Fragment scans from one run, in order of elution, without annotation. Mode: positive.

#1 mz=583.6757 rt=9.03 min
283.3342 999
265.3192 853
247.3044 225
266.3235 122
135.1499 116
299.3339 113
284.3403 112
83.1055 87
529.6320 87
121.1301 86
139.1459 77
171.1802 77
149.1690 74
199.2181 71
97.1243 69
125.1265 65
157.1611 65
95.1084 62
153.1657 59
163.1876 58
185.1994 58
109.1282 58
111.1446 54
97.0881 53
547.6434 51
81.0896 51
123.1461 48
213.2384 47

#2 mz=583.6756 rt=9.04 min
283.3339 999
265.3191 800
247.3031 198
284.3382 146
266.3215 143
121.1298 112
299.3350 105
135.1500 93
153.1654 90
149.1691 89
185.2000 88
95.1101 76
85.1218 75
83.1060 74
529.6296 74
97.1253 71
157.1620 70
199.2193 70
123.1473 69
163.1882 61
285.3325 61
213.2385 60
81.0899 59
109.1280 57
139.1470 53
547.6473 52
143.1417 50
227.2578 49

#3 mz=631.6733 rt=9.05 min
227.2570 999
255.2957 898
256.2988 155
228.2606 123

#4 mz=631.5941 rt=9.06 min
255.2636 999
227.2290 924
228.2325 132
256.2682 131
283.2984 61

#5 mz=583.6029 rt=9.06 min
283.2977 999
265.2852 896
247.2716 202
284.2992 143
95.0968 140
135.1333 121
121.1151 120
149.1500 120
299.2952 118
157.1408 101
529.5698 99
139.1311 97
97.1119 92
163.1699 92
266.2904 92
285.2961 91
167.1635 86
199.1947 76
123.1327 75
227.2286 73
83.0957 72
93.0794 67
301.2945 64
185.1749 61
137.1502 60
213.2086 56
107.0975 53
127.1604 49

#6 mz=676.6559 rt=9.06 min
676.6570 999
255.2641 700
227.2288 591
311.3364 195
171.1592 165
256.2694 134
228.2335 107
199.1964 68
283.3004 67

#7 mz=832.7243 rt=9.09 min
832.7238 999
828.6519 240
283.2630 228
311.2941 210
829.6497 92
829.6113 85
830.6091 51
255.2306 38
227.1978 26
307.2614 26
253.2161 22
309.2809 21
830.6686 17
281.2487 15
87.0447 15
284.2654 15
417.3682 13
226.1871 13
828.5562 12
89.0569 12
215.1587 12
95.0820 12
312.3036 11
228.2064 11
166.1218 10
107.0823 10
648.6096 10
209.1904 10

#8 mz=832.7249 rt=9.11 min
832.7239 999
828.6507 277
283.2621 129
311.2917 116
829.6541 101
829.6035 51
227.1998 36
284.2667 28
312.2961 28
309.2752 24
830.6115 20
253.2160 20

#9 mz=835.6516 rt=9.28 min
227.2008 999
283.2635 993
255.2323 567
284.2675 178
228.2049 113
256.2356 96

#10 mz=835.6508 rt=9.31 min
227.2009 999
283.2632 900
255.2318 553
311.2941 317
199.1693 288
284.2664 156
228.2017 81
312.2969 56
256.2369 50
200.1705 42

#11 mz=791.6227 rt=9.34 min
283.2627 999
227.2000 951
255.2309 484
284.2667 190
228.2022 149
256.2351 64
199.1690 59
311.2933 55

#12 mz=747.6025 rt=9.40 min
283.2651 999
227.2024 814
255.2334 404
311.2966 256
284.2703 249
228.2046 122
312.3028 121
199.1704 105

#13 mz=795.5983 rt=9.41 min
795.5981 999
792.6587 74
793.6639 40
227.2015 34
228.2041 22
310.2823 16
283.2632 14
309.2789 14
791.6527 9
255.2338 8

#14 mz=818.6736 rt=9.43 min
818.6693 999
814.6094 592
815.6041 345
227.2003 265
309.2787 252
535.2700 200
536.2727 190
816.6137 152
310.2816 137
537.2679 117
462.2282 91
434.2498 79
228.2057 77
370.3618 52
290.7679 48
117.0940 44
270.2517 42
113.0713 41
815.4838 41
816.5381 39
264.2753 38
297.2640 38
255.2314 37
434.2122 37
133.0824 34
404.2568 31
816.7285 31
447.2216 30

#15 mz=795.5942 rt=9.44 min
795.5917 999
792.6581 72
227.2019 35
283.2630 31
793.6603 27
255.2312 23
793.4944 17
309.2736 14
791.6489 13
310.2819 12
228.2035 10
256.2360 9
311.2919 9
792.5590 9
595.3956 7
791.5388 7
170.1215 7
284.2737 7
513.3507 7
228.1485 6
637.7083 6
339.3152 5
454.3161 5

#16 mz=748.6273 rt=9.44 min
748.6273 999
227.1988 385
283.2616 222
284.2688 103
255.2339 97
311.2910 74
228.2057 51
746.6744 45
187.1531 37
256.2312 32
192.1142 31
746.5674 30
229.1990 27
283.2184 27
274.2513 24
199.1701 24
190.0950 23
541.3309 23
252.1235 22
309.2741 22
133.0845 21
119.0853 19
412.3585 19
531.4241 19
746.4719 19
165.1619 18
271.2180 17
199.1506 17

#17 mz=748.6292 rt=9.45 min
748.6252 999
283.2603 445
227.1978 425
309.2734 149
255.2323 108
312.2971 93
284.2690 86
310.2821 75
85.1015 45
285.2668 44
746.6145 43
109.0939 35
746.5222 33
151.0786 32
217.1275 31
662.6298 30
745.4318 30
469.3173 29
745.5321 29
127.1517 28
175.1427 28
256.2396 28
311.2898 28
551.3998 26
592.2946 25
228.2090 24
415.3428 24
471.2377 24

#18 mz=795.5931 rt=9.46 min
795.5941 999
792.6530 67
793.6556 64
227.2005 45
255.2311 45
310.2796 36
283.2605 34
284.2679 34
791.6658 24
595.4322 17
175.1353 14
341.3273 13
415.3008 13
792.5502 13
197.0810 12
309.0497 11
791.6216 11
793.5007 11
229.1937 10
442.3555 10
793.5680 10
228.1997 9
309.1454 9
513.3356 8
599.4287 8
111.1190 8
672.5575 8
747.4789 8

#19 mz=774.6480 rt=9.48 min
774.6472 999
770.5916 891
771.5894 645
227.2022 573
309.2789 348
772.5908 128
310.2809 107
228.2057 61
770.7152 61
772.4866 60
83.0876 54
770.6879 53
137.1334 51
196.0041 47
283.2633 46
522.3505 45
233.9959 42
272.0657 40
488.2928 40
770.5096 39
541.3809 38
759.1962 38
771.4832 36

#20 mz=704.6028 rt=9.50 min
704.6031 999
227.1995 312
283.2599 300
255.2296 209
309.2730 182
311.2875 99
701.4852 98
463.2986 84
228.2045 82
683.6187 74
277.2186 72
284.2611 70
145.1037 66
180.1684 64
147.1173 62
190.1229 60
264.2543 60
701.4050 56
306.1307 54
702.3765 51
77.0583 50
121.1028 50
167.1371 50
234.1497 48
434.2837 46
702.2408 46
191.1243 44
256.2285 44

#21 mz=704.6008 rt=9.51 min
704.6022 999
227.1964 290
283.2622 253
228.2051 134
309.2722 112
255.2346 86
111.0755 58
228.1817 53
645.6307 52
701.6555 52
158.0795 51
188.0823 51
284.2669 48
401.3676 43
95.0853 42
120.0775 41
699.5104 41
124.1175 40
175.1284 39
411.3586 39
425.2877 39
373.2443 37
361.2502 36
491.2679 36
623.0402 36
122.0677 35
286.1336 34
173.1461 33

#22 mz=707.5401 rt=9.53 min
707.5407 999
704.6005 51
705.6035 46
227.1989 27
255.2262 13
120.0790 11
283.2556 11
310.2786 9
704.5133 8
309.2750 7
430.3365 7
108.0536 6
678.1077 6
465.4475 6
311.2784 6
705.3589 5
705.4709 5
517.6637 5
664.5638 5
125.0937 5

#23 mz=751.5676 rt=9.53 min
751.5696 999
748.6311 109
283.2593 27
146.1035 26
309.2779 23
261.1337 22
577.8719 22
307.2726 19
572.4247 19
663.5298 18
469.3152 18
572.5241 18
749.5794 18
748.7074 17
227.2021 16
359.2730 16
714.5038 16
79.0539 15
630.5586 15
367.2616 14
696.6461 14
748.5453 13
171.1074 11
749.6470 11
306.2444 9
378.3019 9
551.3801 9
749.0585 9

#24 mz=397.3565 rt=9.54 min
397.3547 999
187.1222 541
186.1155 338
199.1253 99
212.1270 95
184.1057 73
185.1094 69
198.1047 62
213.1382 59
171.0876 58
172.0744 58
132.0734 52
383.3219 52
372.2101 44
173.1119 43
188.1272 36
197.1080 36
204.0893 36
382.3274 36
172.0976 34
216.1788 34
174.1041 33
200.1265 32
159.0887 30
187.0940 27
312.2393 25
83.0827 22

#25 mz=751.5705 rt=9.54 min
751.5670 999
748.6407 124
470.3273 71
310.2867 54
749.6251 47
309.2753 46
749.5564 46
283.2562 35
747.5696 27
480.4340 25
101.0951 24
229.2105 24
341.3387 21
255.2329 20
747.5178 19
177.1577 17
227.1868 17
500.2973 17
747.6768 17
531.2925 16
730.6662 15
665.1606 13
706.6196 13
749.4491 13
453.4289 13
472.3337 12
743.0862 10
468.4057 9

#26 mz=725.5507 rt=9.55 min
725.5527 999
227.1990 72
723.5012 61
722.6138 58
324.3020 37
485.5150 26
312.2921 25
723.6609 24
260.1065 24
293.2556 24
294.2153 24
704.9666 24
722.5465 24
166.0948 23
414.4017 23
117.0821 21
191.1833 21
282.2747 21
441.3116 21
543.4892 20
233.1736 19
607.3871 19
139.0764 18
162.0477 18
163.1521 18
551.4854 17
722.4623 17
283.2555 17

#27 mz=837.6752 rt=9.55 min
837.6759 999
311.2948 49
312.2986 21
297.2883 12
175.1332 11
133.0847 9
834.6998 9
554.4024 7
642.4637 7
85.1028 7
117.0934 7
728.4630 7
834.6485 7
349.3354 6
549.3663 6
228.2136 6
324.7083 6
659.4730 6
819.6752 6
126.0523 6
291.2355 6
833.4636 6
217.1556 6
749.6473 6
834.5658 6
312.2317 5
310.2801 5
765.5552 5

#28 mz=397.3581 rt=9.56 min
397.3581 999
187.1212 925
199.1216 152
186.1158 98
189.1346 85
200.1331 78
170.1006 59
182.0608 59
213.1295 59
172.1009 56
285.2281 56
171.0945 54
175.1455 50
283.1941 50
214.1443 46
167.0686 44
167.1176 44
197.1083 39

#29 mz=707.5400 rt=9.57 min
707.5429 999
295.2218 31
703.4203 26
224.1455 25
704.4783 24
117.0909 23
151.1554 21
310.2789 21
554.4120 18
184.0699 18
253.7995 18
310.3018 17
95.0803 17
212.0531 17
405.2797 17
429.3086 16
121.1005 16
228.1965 16
245.0468 16
283.2578 16
167.0690 15
439.2093 15
704.5848 14
351.2653 14
362.3421 14
701.0046 14
233.1782 13
705.6111 13

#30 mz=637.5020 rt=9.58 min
637.4996 999
618.8751 28
210.1608 24
227.1996 21
80.0609 19
177.1147 19
634.5144 19
583.5600 18
520.4723 18
85.0608 15
163.1497 14
354.3221 14
161.0703 13
256.2403 12
279.2348 12
468.6680 12
631.3040 11
573.5217 11
255.1821 10
443.0287 10
495.4267 8
524.3065 8
634.7491 5

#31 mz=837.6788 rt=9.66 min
837.6794 999
311.2993 25
283.2645 15
312.2960 11
835.7044 11
834.6774 8
823.8770 8
269.2431 7
313.3009 6
554.4047 6
169.2005 6
833.7103 6
320.1767 5
340.3293 5
723.5491 5

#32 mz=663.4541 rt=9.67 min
663.4553 999
607.3923 815
439.2047 416
495.2667 410
608.3940 298
551.3266 295
383.1414 231
327.0776 175
496.2685 153
251.0464 111
384.1419 98
440.2034 96
552.3321 80
609.3926 52
328.0755 39
307.1093 36
147.1142 34

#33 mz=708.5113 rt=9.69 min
663.4525 999
495.2613 583
664.4538 575
551.3409 286
439.2016 270
708.5035 247
496.2610 201
440.2027 186
383.1394 180
327.0757 178
607.3907 144
553.3297 117
608.3892 113
705.5565 107
665.4667 100
149.1245 96
291.6984 86
552.3395 84
153.0706 77
93.0666 75
251.0426 75
363.1569 75
202.1291 69
329.0858 69
364.1328 69
659.1645 69
253.1199 67
498.2829 65

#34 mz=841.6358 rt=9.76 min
841.6393 999
837.6857 133
838.6824 123
839.6774 22
227.1953 17
311.2909 15
283.2732 12
256.2435 12
786.6196 12
255.2373 11
835.5878 9
174.1152 9
131.1640 8
286.2159 8
723.6299 7
431.2298 7
385.3137 7
832.8120 7
197.0831 7
613.3942 7
229.2075 6
277.2882 6
686.4057 6
682.6371 5

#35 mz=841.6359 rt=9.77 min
841.6378 999
837.6782 46
838.6841 45
839.6988 19
227.2029 17
311.2974 16
284.2714 15
283.2652 14
255.2296 13
256.2366 11
290.6960 6
838.5359 6
457.1683 6
840.0868 6
662.4797 5

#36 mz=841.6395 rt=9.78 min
841.6381 999
837.6773 36
838.6852 34
255.2296 10
311.2928 10
284.2672 9
283.2614 9
839.6774 8
585.4115 8
256.2285 6
227.1936 5
228.2086 5
312.2941 5

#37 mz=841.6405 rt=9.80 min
841.6384 999
837.6960 42
838.6945 38
311.2939 16
255.2347 12
262.7050 12
839.6846 12
166.1178 11
256.2359 9
313.2955 9
679.5146 7
839.1226 7
227.2030 6
558.3792 6
584.2149 6
283.2609 6
557.3701 5
742.4038 5
837.9097 5

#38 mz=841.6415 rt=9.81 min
841.6434 999
838.6983 63
283.2628 23
227.1970 22
255.2502 22
312.2962 21
837.6879 21
231.1921 17
175.1357 15
307.2566 13
815.1703 13
839.6379 13
289.2338 12
811.2912 12
839.6985 12
228.2013 11
221.1303 10
309.2782 10
798.9762 9
413.0518 8
256.0199 8
832.7436 7
313.2955 7
255.2227 6
276.7845 6
830.3389 6

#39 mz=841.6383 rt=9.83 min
841.6383 999
838.6857 103
255.2328 56
311.3103 49
837.6458 35
227.2021 25
389.2421 23
822.0187 22
585.4139 19
309.2846 17
311.2808 17
506.3301 16
838.2090 16
830.5903 15
836.5652 15
283.2653 14
720.6317 14
544.3787 12
556.3741 11
684.6478 11
838.4354 8
131.0816 6

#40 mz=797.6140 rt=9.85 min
797.6126 999
793.6611 33
794.6632 24
795.6321 22
227.2000 12
311.2919 6
312.2982 5
255.2307 5

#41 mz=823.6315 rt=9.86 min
823.6298 999
820.6876 321
821.6964 137
227.2009 46
255.2258 23
309.2774 20
310.2804 17
311.2978 17
256.2357 16

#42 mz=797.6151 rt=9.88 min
797.6121 999
794.6572 159
793.6511 151
795.6551 48
311.2955 28
227.2034 24
795.5424 16
791.1630 13
228.2052 12
425.2990 12
666.9521 11
794.5233 11
148.9702 11
793.5499 11
119.0784 11
350.3672 11
795.4878 10
169.0912 10
758.6268 10
197.0804 9
513.3445 9
283.2656 9
755.5679 8
793.5136 8
76.0761 8
291.2731 7
590.4493 7
714.4135 7

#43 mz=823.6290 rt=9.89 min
823.6323 999
820.6859 74
255.2265 45
821.6897 33
311.2979 25
821.0637 25
420.3333 19
487.3265 18
513.3500 15
421.8278 15
284.2646 15
524.3437 15
271.1523 14
283.2640 13
313.3849 13
226.2574 12
227.1996 12
541.3669 11
386.1848 11
821.6149 10
266.2827 10
784.0652 9
817.8205 9
821.5706 9
539.3975 9
817.5453 8
817.7709 8
819.3591 8

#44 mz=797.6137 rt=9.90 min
797.6128 999
793.6558 522
794.6617 401
795.6566 222
311.2970 38
793.5657 36
309.2784 34
255.2326 27
794.7357 24

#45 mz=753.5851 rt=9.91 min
753.5869 999
525.3738 11
497.3416 7
750.6463 7
750.5012 7
751.6057 7
87.0447 6
333.0735 6
395.3621 5
283.2570 5
284.2649 5

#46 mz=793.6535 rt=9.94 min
793.6515 999
311.2944 34
227.2010 26
255.2292 14
312.2975 13
283.2626 10
791.5574 6
186.1484 6
790.8818 6
341.2301 6
312.7646 5
188.9290 5
228.2100 5
284.2663 5
301.0807 5
694.4150 5

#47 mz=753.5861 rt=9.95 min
753.5850 999
751.6027 24
255.2321 6

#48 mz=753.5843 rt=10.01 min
753.5853 999
751.6077 427
751.4907 24
311.2921 20

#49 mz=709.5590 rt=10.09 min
709.5606 999
184.0714 341
185.0717 78
706.5983 72
312.2928 50
537.6966 50
308.2825 48
301.2132 43
228.8237 41
81.0686 37
705.6516 34
121.1001 33
109.1034 32
125.0005 31
694.5582 31
649.7465 30
146.1096 30
513.8286 30
155.0037 29
112.0607 28
496.2690 28
192.9921 27
558.3058 27
538.5204 27
186.0749 26
688.3445 26
707.5842 26
437.2218 25

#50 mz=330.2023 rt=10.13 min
124.0882 999
282.8856 798
207.1210 689
208.8898 325
230.1373 318
198.8945 256
254.8864 248
226.8944 221
286.8651 217
284.8836 209
125.0713 197
175.8796 197
236.8766 197
212.8772 194
277.2260 194
190.8727 178
221.8845 174
179.8756 163
262.2041 159
166.0001 155
219.8979 155
237.8903 155
243.9017 155
242.0433 151
189.0918 147
189.1168 139
149.1310 135
289.1728 135

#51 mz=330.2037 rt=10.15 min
282.8824 999
284.8828 895
226.8957 833
264.8712 307
266.8672 237
222.8864 230
190.8719 228
204.8841 197
215.8929 189
180.8836 170
114.8787 133
148.0874 133
124.0888 127
227.8929 118
224.8878 116
264.9094 116
182.8887 114
216.8930 114
265.2552 110
208.8790 106
197.8907 104
195.8853 96
281.8910 96
186.8702 93
219.8685 93
125.0715 91
119.9750 89
254.8878 89

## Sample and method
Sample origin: Homo sapiens
Instrument: maXis
Material: feces (swab extract)
Extract: 90% ethanol
Dataset: AMG 500 09202016
Accession: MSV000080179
